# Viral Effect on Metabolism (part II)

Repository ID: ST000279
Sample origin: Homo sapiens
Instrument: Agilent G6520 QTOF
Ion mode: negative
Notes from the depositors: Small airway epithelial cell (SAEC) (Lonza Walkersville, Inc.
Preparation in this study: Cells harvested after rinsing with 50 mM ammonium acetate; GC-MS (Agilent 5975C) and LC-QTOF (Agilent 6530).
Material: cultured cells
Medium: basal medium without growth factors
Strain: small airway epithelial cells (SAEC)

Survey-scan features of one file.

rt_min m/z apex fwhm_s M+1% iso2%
4.57 249.975 9.2e2 16 - -
4.57 233.152 7.5e2 19 - -
4.59 176.983 1.5e3 43 - -
4.61 213.184 1.2e3 14 - -
4.62 287.097 9.9e2 15 - -
4.62 293.174 7.9e2 15 - -
4.62 217.004 7.8e2 11 - -
4.64 212.073 1.1e3 118 - -
4.64 289.074 1.1e3 26 - -
4.64 316.062 9.5e2 39 - -
4.64 192.904 8.9e2 14 - -
4.67 248.048 1.7e3 10 - -
4.71 194.985 1.3e3 62 - -
4.74 210.923 1.1e3 35 - -
4.76 233.001 1.6e3 7 - -
4.76 265.149 1.6e3 15 - -
4.76 265.027 1.3e3 30 - -
4.77 183.006 1.4e3 39 - -
4.79 116.998 1.1e3 216 - -
4.79 262.072 1.0e3 16 - -
4.79 127.002 8.4e2 33 - -
4.82 706.993 1.3e3 56 - -
4.82 251.130 1.3e3 14 - -
4.82 1174.220 1.1e3 6 - -
4.82 307.011 1.1e3 17 - -
4.82 339.199 1.1e3 45 34 -
4.82 255.376 9.7e2 52 - -
4.82 250.030 9.5e2 30 - -
4.82 1031.976 9.3e2 10 - -
4.82 276.048 9.0e2 29 - -
4.82 866.005 8.4e2 38 - -
4.82 419.239 8.4e2 21 - -
4.82 933.993 8.3e2 9 - -
4.82 336.325 8.1e2 15 - -
4.82 1162.218 8.1e2 6 - -
4.82 257.239 8.0e2 53 - -
4.82 267.232 7.6e2 24 - -
4.84 347.011 1.5e3 30 - -
4.84 365.264 1.5e3 193 - -
4.84 691.972 1.2e3 19 - -
